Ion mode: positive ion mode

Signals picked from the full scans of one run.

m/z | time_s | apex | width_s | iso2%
618.162 | 256 | 2.3e1 | 4 | -
449.116 | 257 | 4.3e1 | 5 | -
1245.271 | 257 | 4.3e1 | 3 | -
595.760 | 257 | 5.3e1 | 2 | -
552.327 | 257 | 4.2e1 | 3 | -
1211.337 | 257 | 3.1e1 | 3 | -
600.775 | 257 | 1.2e1 | 3 | -
346.239 | 258 | 2.2e1 | 5 | -
537.236 | 258 | 2.6e1 | 4 | -
918.386 | 258 | 1.9e1 | 4 | -
451.237 | 258 | 1.0e1 | 4 | -
339.082 | 259 | 4.7e1 | 5 | -
113.971 | 259 | 5.1e1 | 6 | -
279.183 | 259 | 5.0e1 | 3 | -
593.165 | 260 | 4.8e1 | 10 | -
128.953 | 260 | 2.4e1 | 4 | -
817.240 | 260 | 2.3e1 | 4 | -
338.091 | 260 | 1.6e1 | 4 | -
612.175 | 260 | 2.7e1 | 4 | -
102.092 | 260 | 2.3e1 | 7 | -
535.153 | 261 | 4.4e1 | 3 | -
579.176 | 261 | 3.7e1 | 3 | -
130.970 | 261 | 2.9e1 | 7 | -
741.219 | 261 | 5.1e1 | 3 | -
918.406 | 261 | 1.3e1 | 3 | -
182.988 | 262 | 1.3e1 | 3 | -
810.120 | 263 | 5.3e1 | 2 | -
518.225 | 263 | 4.7e1 | 3 | -
105.038 | 263 | 3.5e1 | 2 | -
542.217 | 263 | 2.5e1 | 3 | -
609.288 | 263 | 1.7e1 | 6 | -
1514.415 | 263 | 5.0e1 | 2 | -
1381.373 | 264 | 3.4e1 | 2 | -
787.568 | 264 | 1.4e1 | 3 | -
1574.422 | 265 | 4.9e1 | 2 | -
623.133 | 265 | 4.1e1 | 4 | -
841.129 | 265 | 3.9e1 | 4 | -
316.235 | 265 | 1.8e1 | 2 | -
1302.269 | 265 | 5.5e1 | 3 | -
681.137 | 265 | 5.4e1 | 4 | -
647.172 | 265 | 3.9e1 | 4 | -
786.204 | 265 | 3.6e1 | 4 | -
373.260 | 265 | 2.9e1 | 3 | -
340.061 | 265 | 1.7e1 | 7 | -
732.663 | 265 | 1.7e1 | 3 | -
682.173 | 266 | 1.8e1 | 3 | -
421.064 | 266 | 1.4e1 | 4 | -
100.515 | 266 | 1.0e1 | 5 | -
580.178 | 267 | 2.6e1 | 5 | -
112.021 | 267 | 1.7e1 | 5 | -
804.791 | 267 | 1.6e1 | 4 | -
346.241 | 268 | 2.0e1 | 3 | -
736.752 | 269 | 5.7e1 | 4 | -
209.088 | 269 | 1.6e1 | 6 | -
115.974 | 269 | 9.1e0 | 3 | -
613.170 | 269 | 1.2e1 | 4 | -
771.224 | 270 | 5.7e1 | 3 | -
536.235 | 270 | 5.1e1 | 3 | -
113.968 | 270 | 4.5e1 | 8 | -
802.248 | 270 | 3.4e1 | 3 | -
177.060 | 270 | 1.1e1 | 6 | -
654.139 | 271 | 5.4e1 | 5 | -
155.004 | 271 | 2.6e1 | 6 | -
716.149 | 271 | 4.6e1 | 3 | -
1365.286 | 271 | 3.9e1 | 2 | -
777.089 | 271 | 3.1e1 | 3 | -
111.026 | 271 | 2.9e1 | 8 | -
112.017 | 272 | 1.0e1 | 3 | -
497.231 | 273 | 2.5e1 | 3 | -
113.971 | 274 | 4.7e1 | 4 | -
480.234 | 274 | 3.3e1 | 4 | -
772.045 | 274 | 1.4e1 | 3 | -
211.105 | 274 | 1.2e1 | 4 | -
756.321 | 275 | 2.6e1 | 7 | -
610.194 | 275 | 2.2e1 | 4 | -
186.962 | 275 | 1.9e1 | 9 | -
461.775 | 276 | 3.7e1 | 2 | -
102.095 | 276 | 3.0e1 | 29 | -
789.232 | 276 | 2.8e1 | 5 | -
130.974 | 276 | 2.7e1 | 9 | -
143.120 | 276 | 2.0e1 | 3 | -
115.967 | 276 | 1.1e1 | 6 | -
113.969 | 277 | 5.4e1 | 12 | -
370.253 | 277 | 5.1e1 | 5 | -
163.139 | 277 | 4.8e1 | 4 | -
356.240 | 277 | 3.8e1 | 4 | -
607.179 | 277 | 2.3e1 | 3 | -
611.171 | 279 | 5.8e1 | 4 | -
671.197 | 279 | 5.6e1 | 3 | -
137.064 | 279 | 5.6e1 | 2 | -
324.143 | 279 | 3.7e1 | 4 | -
566.168 | 279 | 1.7e1 | 4 | -
559.163 | 280 | 3.2e1 | 4 | -
128.956 | 282 | 3.0e1 | 31 | -
548.036 | 283 | 2.0e1 | 3 | -
235.186 | 283 | 1.1e1 | 4 | -
447.092 | 284 | 1.9e1 | 4 | -
112.018 | 284 | 1.1e1 | 6 | -
831.238 | 284 | 4.9e1 | 3 | -
110.019 | 284 | 1.3e1 | 6 | -
832.254 | 285 | 2.4e1 | 2 | -
185.988 | 285 | 1.4e1 | 4 | -
625.183 | 286 | 4.8e1 | 7 | -
596.177 | 286 | 4.8e1 | 7 | -
155.005 | 286 | 3.0e1 | 3 | -
361.173 | 286 | 1.0e1 | 4 | -
756.344 | 286 | 2.3e1 | 3 | -
110.023 | 286 | 1.6e1 | 3 | -
578.169 | 287 | 3.8e1 | 6 | -
111.022 | 287 | 4.2e1 | 13 | -
186.962 | 287 | 1.8e1 | 8 | -
597.172 | 287 | 1.6e1 | 5 | -
113.971 | 288 | 4.6e1 | 3 | -
821.246 | 289 | 1.6e1 | 4 | -
758.031 | 289 | 4.9e1 | 3 | -
758.685 | 289 | 3.7e1 | 4 | -
759.042 | 289 | 2.2e1 | 2 | -
579.171 | 290 | 1.6e1 | 5 | -
1601.448 | 290 | 4.2e1 | 3 | -
155.009 | 290 | 2.2e1 | 5 | -
433.138 | 290 | 1.0e1 | 6 | -
797.678 | 292 | 3.5e1 | 5 | -
783.170 | 292 | 2.3e1 | 3 | -
1597.352 | 292 | 2.2e1 | 3 | -
773.774 | 292 | 5.9e1 | 4 | -
793.198 | 292 | 4.7e1 | 4 | -
1512.411 | 292 | 3.3e1 | 4 | -
565.164 | 292 | 2.5e1 | 10 | -
787.217 | 292 | 2.1e1 | 3 | -
648.091 | 293 | 2.7e1 | 3 | -
819.202 | 293 | 1.4e1 | 3 | -
786.223 | 293 | 1.9e1 | 3 | -
649.092 | 294 | 2.0e1 | 6 | -
729.354 | 294 | 1.2e1 | 3 | -
875.031 | 294 | 9.1e0 | 3 | -
625.183 | 295 | 5.8e1 | 4 | -
348.094 | 295 | 2.9e1 | 4 | -
569.198 | 295 | 2.7e1 | 3 | -
403.143 | 295 | 2.1e1 | 4 | -
709.115 | 295 | 1.7e1 | 4 | -
463.134 | 295 | 3.9e1 | 3 | -
596.292 | 295 | 3.9e1 | 3 | -
469.049 | 295 | 1.3e1 | 4 | -
175.154 | 296 | 2.2e1 | 4 | -
182.992 | 296 | 1.7e1 | 6 | -
851.268 | 296 | 1.9e1 | 4 | -
729.342 | 296 | 1.0e1 | 4 | -
112.959 | 296 | 9.7e0 | 4 | -
225.083 | 297 | 4.9e1 | 4 | -
155.006 | 297 | 3.0e1 | 9 | -
113.969 | 297 | 5.0e1 | 9 | -
567.175 | 298 | 5.6e1 | 5 | -
186.969 | 298 | 1.9e1 | 3 | -
271.098 | 298 | 1.1e1 | 3 | -
273.175 | 298 | 2.0e1 | 4 | -
608.164 | 298 | 9.2e0 | 3 | -
624.295 | 299 | 4.3e1 | 14 | -
495.140 | 299 | 2.7e1 | 6 | -
114.974 | 299 | 9.1e0 | 10 | -
102.097 | 300 | 3.5e1 | 21 | -
185.989 | 300 | 1.5e1 | 5 | -
115.971 | 300 | 1.2e1 | 5 | -
672.194 | 300 | 3.1e1 | 4 | -
201.014 | 300 | 1.5e1 | 9 | -
503.205 | 300 | 1.4e1 | 4 | -
110.021 | 300 | 1.3e1 | 4 | -
510.238 | 301 | 4.6e1 | 4 | -
673.220 | 301 | 2.0e1 | 6 | -
795.422 | 301 | 1.1e1 | 5 | -
734.142 | 301 | 3.2e1 | 3 | -
112.026 | 301 | 1.1e1 | 5 | -
638.196 | 302 | 4.2e1 | 4 | -
738.121 | 302 | 3.3e1 | 3 | -
102.094 | 302 | 2.3e1 | 4 | -
693.121 | 302 | 1.5e1 | 5 | -
185.996 | 302 | 1.3e1 | 4 | -
111.986 | 302 | 1.0e1 | 6 | -
493.145 | 302 | 4.5e1 | 6 | -
703.187 | 302 | 9.9e0 | 4 | -
331.089 | 303 | 3.0e1 | 3 | -
373.139 | 303 | 1.0e1 | 3 | -
128.958 | 303 | 3.4e1 | 6 | -
139.973 | 303 | 1.3e1 | 6 | -
590.193 | 304 | 1.3e1 | 5 | -
347.082 | 305 | 5.6e1 | 2 | -
111.022 | 305 | 4.1e1 | 11 | -
630.078 | 305 | 1.3e1 | 2 | -
478.132 | 306 | 3.8e1 | 3 | -
401.167 | 306 | 1.4e1 | 5 | -
463.167 | 306 | 4.2e1 | 4 | -
127.043 | 306 | 4.1e1 | 3 | -
163.068 | 306 | 4.1e1 | 3 | -
425.216 | 306 | 3.7e1 | 3 | -
289.104 | 307 | 2.5e1 | 4 | -
331.088 | 307 | 1.9e1 | 3 | -
358.277 | 307 | 2.1e1 | 5 | -
788.228 | 308 | 6.1e1 | 3 | -
551.182 | 308 | 3.4e1 | 4 | -
744.215 | 308 | 2.3e1 | 3 | -
201.014 | 308 | 1.9e1 | 4 | -
393.211 | 309 | 4.3e1 | 3 | -
191.150 | 309 | 2.6e1 | 2 | -
111.021 | 310 | 3.9e1 | 9 | -
110.019 | 310 | 1.0e1 | 5 | -
158.968 | 310 | 5.5e1 | 24 | -
186.961 | 310 | 2.1e1 | 9 | -
110.025 | 310 | 1.2e1 | 3 | -
169.982 | 310 | 1.0e1 | 13 | -
770.205 | 310 | 8.5e0 | 4 | -
102.096 | 311 | 3.4e1 | 19 | -
336.192 | 311 | 2.5e1 | 4 | -
607.165 | 311 | 2.4e1 | 3 | -
609.187 | 311 | 2.3e1 | 3 | -
775.205 | 311 | 1.2e1 | 5 | -
503.202 | 312 | 5.3e1 | 4 | -
115.971 | 313 | 1.0e1 | 3 | -
787.227 | 313 | 2.0e1 | 3 | -
551.251 | 313 | 1.0e1 | 3 | -
263.976 | 314 | 3.7e1 | 3 | -
105.038 | 314 | 2.7e1 | 4 | -
785.210 | 314 | 2.7e1 | 4 | -
743.255 | 314 | 2.2e1 | 3 | -
401.163 | 315 | 4.1e1 | 6 | -
130.970 | 315 | 2.2e1 | 7 | -
1351.336 | 316 | 5.8e1 | 3 | -
1530.315 | 317 | 4.9e1 | 4 | -
452.015 | 317 | 1.3e1 | 5 | -
592.067 | 317 | 5.6e1 | 5 | -
1241.407 | 317 | 3.7e1 | 2 | -
1033.285 | 317 | 2.4e1 | 3 | -
731.262 | 317 | 2.0e1 | 7 | -
469.058 | 317 | 2.0e1 | 4 | -
493.669 | 318 | 4.5e1 | 4 | -
1041.215 | 318 | 3.2e1 | 4 | -
590.086 | 318 | 2.8e1 | 5 | -
330.086 | 318 | 2.6e1 | 3 | -
546.055 | 318 | 1.1e1 | 5 | -
1998.518 | 318 | 9.1e0 | 4 | -
1477.387 | 318 | 3.0e1 | 3 | -
508.136 | 319 | 1.8e1 | 6 | -
110.024 | 320 | 1.2e1 | 5 | -
799.189 | 320 | 1.8e1 | 3 | -
100.510 | 320 | 1.1e1 | 6 | -
815.218 | 321 | 5.7e1 | 4 | -
521.234 | 321 | 2.1e1 | 5 | -
114.974 | 322 | 8.4e0 | 4 | -
186.967 | 322 | 3.1e1 | 6 | -
741.189 | 322 | 1.3e1 | 5 | -
185.991 | 323 | 1.9e1 | 4 | -
835.284 | 323 | 6.1e1 | 5 | -
816.210 | 323 | 2.8e1 | 5 | -
112.020 | 324 | 1.4e1 | 11 | -
449.127 | 324 | 1.3e1 | 3 | -
347.086 | 325 | 1.5e1 | 4 | -
365.209 | 325 | 1.5e1 | 3 | -
169.982 | 325 | 1.1e1 | 9 | -
433.117 | 325 | 1.0e1 | 5 | -
684.202 | 325 | 4.8e1 | 4 | -
111.024 | 326 | 3.7e1 | 15 | -
110.021 | 326 | 1.5e1 | 6 | -
685.192 | 327 | 5.0e1 | 6 | -
492.142 | 327 | 3.1e1 | 4 | -
115.968 | 327 | 9.1e0 | 7 | -
201.016 | 327 | 1.6e1 | 3 | -
158.003 | 328 | 1.3e1 | 3 | -
111.988 | 328 | 1.5e1 | 5 | -
185.991 | 328 | 1.1e1 | 3 | -
114.972 | 328 | 9.1e0 | 3 | -
155.004 | 329 | 2.7e1 | 5 | -
641.191 | 329 | 1.6e1 | 8 | -
100.513 | 329 | 9.1e0 | 9 | -
463.133 | 329 | 2.1e1 | 5 | -
401.168 | 330 | 1.4e1 | 3 | -
175.155 | 330 | 2.8e1 | 6 | -
588.077 | 330 | 1.1e1 | 6 | -
746.206 | 331 | 5.1e1 | 6 | -
775.201 | 331 | 2.0e1 | 5 | -
588.092 | 331 | 1.1e1 | 3 | -
759.217 | 331 | 6.0e1 | 3 | -
671.207 | 332 | 3.8e1 | 5 | -
736.218 | 332 | 2.7e1 | 5 | -
791.177 | 332 | 1.6e1 | 4 | -
285.172 | 332 | 2.4e1 | 3 | -
115.971 | 332 | 1.3e1 | 3 | -
201.017 | 333 | 1.8e1 | 8 | -
733.206 | 333 | 1.0e1 | 3 | -
716.203 | 334 | 4.2e1 | 4 | -
130.972 | 334 | 3.3e1 | 18 | -
592.217 | 334 | 2.9e1 | 3 | -
111.987 | 334 | 1.4e1 | 4 | -
317.260 | 334 | 3.7e1 | 3 | -
595.311 | 334 | 3.6e1 | 4 | -
987.480 | 334 | 9.7e0 | 4 | -
201.014 | 336 | 2.1e1 | 4 | -
741.248 | 336 | 1.5e1 | 5 | -
110.021 | 336 | 1.4e1 | 8 | -
186.963 | 337 | 2.5e1 | 4 | -
743.233 | 337 | 2.0e1 | 5 | -
112.020 | 337 | 2.0e1 | 14 | -
468.244 | 338 | 5.1e1 | 4 | -
661.220 | 338 | 3.2e1 | 5 | -
102.094 | 338 | 2.6e1 | 21 | -
494.146 | 339 | 2.3e1 | 5 | -
169.978 | 339 | 1.1e1 | 6 | -
419.182 | 339 | 2.0e1 | 6 | -
209.083 | 339 | 1.5e1 | 3 | -
767.286 | 340 | 1.4e1 | 3 | -
757.244 | 341 | 1.3e1 | 7 | -
516.262 | 342 | 2.0e1 | 5 | -
768.310 | 342 | 1.8e1 | 5 | -
580.146 | 343 | 3.7e1 | 3 | -
463.154 | 343 | 1.3e1 | 3 | -
773.244 | 343 | 4.9e1 | 4 | -
671.215 | 343 | 1.9e1 | 5 | -
142.967 | 343 | 1.0e1 | 3 | -
155.006 | 346 | 3.4e1 | 7 | -
115.969 | 346 | 1.0e1 | 3 | -
112.020 | 346 | 2.5e1 | 26 | -
330.085 | 347 | 2.8e1 | 4 | -
185.992 | 347 | 1.4e1 | 6 | -
130.974 | 348 | 3.6e1 | 4 | -
130.971 | 348 | 3.4e1 | 11 | -
1051.732 | 348 | 2.8e1 | 4 | -
659.172 | 348 | 2.3e1 | 5 | -
1429.723 | 348 | 1.4e1 | 4 | -
468.246 | 349 | 4.5e1 | 4 | -
186.962 | 349 | 2.4e1 | 3 | -
745.210 | 349 | 1.9e1 | 4 | -
111.987 | 349 | 1.9e1 | 6 | -
158.007 | 349 | 1.1e1 | 8 | -
719.231 | 350 | 3.5e1 | 4 | -
754.269 | 350 | 3.0e1 | 3 | -
155.005 | 350 | 3.2e1 | 14 | -
1125.167 | 352 | 1.4e1 | 6 | -
100.511 | 352 | 1.2e1 | 10 | -
985.200 | 353 | 1.3e1 | 5 | -
329.995 | 353 | 5.6e1 | 3 | -
121.033 | 353 | 3.1e1 | 3 | -
115.965 | 353 | 1.2e1 | 5 | -
341.141 | 355 | 2.4e1 | 3 | -
689.217 | 356 | 3.5e1 | 4 | -
110.020 | 356 | 1.7e1 | 5 | -
130.972 | 357 | 3.9e1 | 14 | -
801.240 | 357 | 2.0e1 | 5 | -
741.214 | 357 | 1.9e1 | 3 | -
111.985 | 357 | 1.4e1 | 7 | -
115.970 | 357 | 9.1e0 | 5 | -
687.192 | 359 | 2.3e1 | 5 | -
211.141 | 359 | 5.0e1 | 3 | -
185.998 | 360 | 1.6e1 | 3 | -
701.211 | 361 | 2.7e1 | 6 | -
186.958 | 361 | 2.4e1 | 5 | -
719.233 | 362 | 1.7e1 | 4 | -
631.173 | 362 | 3.9e1 | 3 | -
641.203 | 362 | 2.1e1 | 2 | -
110.025 | 362 | 1.5e1 | 4 | -
700.214 | 363 | 4.8e1 | 2 | -
557.182 | 364 | 2.1e1 | 6 | -
331.090 | 365 | 4.1e1 | 7 | -
672.213 | 365 | 2.8e1 | 4 | -
169.993 | 365 | 1.2e1 | 3 | -
102.100 | 365 | 2.1e1 | 5 | -
671.201 | 366 | 4.5e1 | 6 | -
629.139 | 366 | 3.9e1 | 5 | -
155.007 | 366 | 3.7e1 | 6 | -
393.089 | 367 | 2.6e1 | 4 | -
110.022 | 367 | 1.8e1 | 19 | -
630.156 | 367 | 9.1e0 | 5 | -
1209.345 | 368 | 1.0e1 | 3 | -
155.003 | 369 | 3.4e1 | 6 | -
128.956 | 370 | 4.4e1 | 22 | -
139.979 | 370 | 1.2e1 | 5 | -
115.968 | 371 | 1.3e1 | 8 | -
130.970 | 371 | 4.3e1 | 8 | -
111.989 | 372 | 2.0e1 | 6 | -
479.148 | 373 | 1.9e1 | 3 | -
102.095 | 373 | 2.8e1 | 21 | -
115.082 | 374 | 1.3e1 | 4 | -
331.096 | 375 | 3.1e1 | 5 | -
100.512 | 376 | 1.2e1 | 11 | -
155.003 | 377 | 3.2e1 | 7 | -
431.145 | 377 | 4.9e1 | 4 | -
197.161 | 377 | 2.9e1 | 5 | -
714.303 | 377 | 2.8e1 | 5 | -
209.160 | 377 | 1.9e1 | 5 | -
112.021 | 378 | 2.0e1 | 11 | -
428.141 | 378 | 1.1e1 | 4 | -
114.974 | 378 | 8.8e0 | 9 | -
130.971 | 379 | 3.6e1 | 10 | -
643.366 | 379 | 1.7e1 | 3 | -
437.312 | 379 | 1.1e1 | 5 | -
613.169 | 379 | 4.5e1 | 5 | -
399.212 | 379 | 3.6e1 | 5 | -
612.177 | 379 | 1.7e1 | 5 | -
344.213 | 380 | 9.1e0 | 3 | -
670.177 | 380 | 2.3e1 | 4 | -
475.127 | 380 | 2.0e1 | 5 | -
442.284 | 381 | 3.0e1 | 2 | -
201.013 | 382 | 3.1e1 | 8 | -
804.231 | 382 | 1.3e1 | 4 | -
